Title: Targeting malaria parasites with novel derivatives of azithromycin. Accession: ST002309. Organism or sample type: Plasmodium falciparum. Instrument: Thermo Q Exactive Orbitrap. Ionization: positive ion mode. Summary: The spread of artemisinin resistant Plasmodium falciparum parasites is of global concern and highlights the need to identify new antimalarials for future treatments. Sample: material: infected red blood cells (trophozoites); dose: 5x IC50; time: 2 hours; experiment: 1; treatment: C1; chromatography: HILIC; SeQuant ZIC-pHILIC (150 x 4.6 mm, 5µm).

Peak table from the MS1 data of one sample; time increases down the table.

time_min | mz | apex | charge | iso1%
9.35 | 958.286 | 4.7e4 | - | -
9.37 | 937.775 | 8.5e4 | - | -
9.37 | 675.338 | 3.9e4 | - | -
9.37 | 706.338 | 3.8e4 | - | -
9.37 | 812.304 | 3.8e4 | - | -
9.37 | 130.123 | 3.4e4 | - | -
9.38 | 968.775 | 1.8e5 | - | -
9.38 | 946.793 | 1.0e5 | - | -
9.38 | 374.237 | 4.1e4 | - | -
9.38 | 698.789 | 3.9e4 | - | -
9.38 | 156.077 | 3.0e4 | - | -
9.40 | 581.836 | 3.7e4 | - | -
9.40 | 409.170 | 3.2e4 | - | -
9.41 | 177.127 | 8.4e4 | - | -
9.41 | 1063.749 | 5.2e4 | - | -
9.41 | 183.065 | 4.2e4 | - | -
9.41 | 843.803 | 4.0e4 | - | -
9.41 | 387.187 | 3.9e4 | - | -
9.41 | 178.123 | 3.7e4 | - | -
9.43 | 654.829 | 1.2e5 | - | -
9.43 | 738.811 | 1.1e5 | - | -
9.43 | 1178.731 | 5.9e4 | - | -
9.43 | 231.185 | 4.5e4 | - | -
9.45 | 235.689 | 7.6e4 | - | -
9.45 | 801.812 | 4.9e4 | - | -
9.45 | 1209.731 | 4.4e4 | - | -
9.45 | 329.005 | 4.1e4 | - | -
9.46 | 205.118 | 7.7e4 | - | -
9.46 | 217.068 | 3.7e4 | - | -
9.46 | 782.566 | 3.2e4 | - | -
9.48 | 508.846 | 8.6e4 | - | -
9.48 | 423.234 | 7.6e4 | - | -
9.48 | 259.129 | 5.7e4 | - | -
9.48 | 1147.729 | 5.2e4 | - | -
9.48 | 1200.715 | 5.0e4 | - | -
9.48 | 340.315 | 4.3e4 | - | -
9.48 | 172.133 | 3.8e4 | - | -
9.49 | 1136.741 | 1.2e5 | - | -
9.49 | 862.811 | 8.9e4 | - | -
9.49 | 906.774 | 7.1e4 | - | -
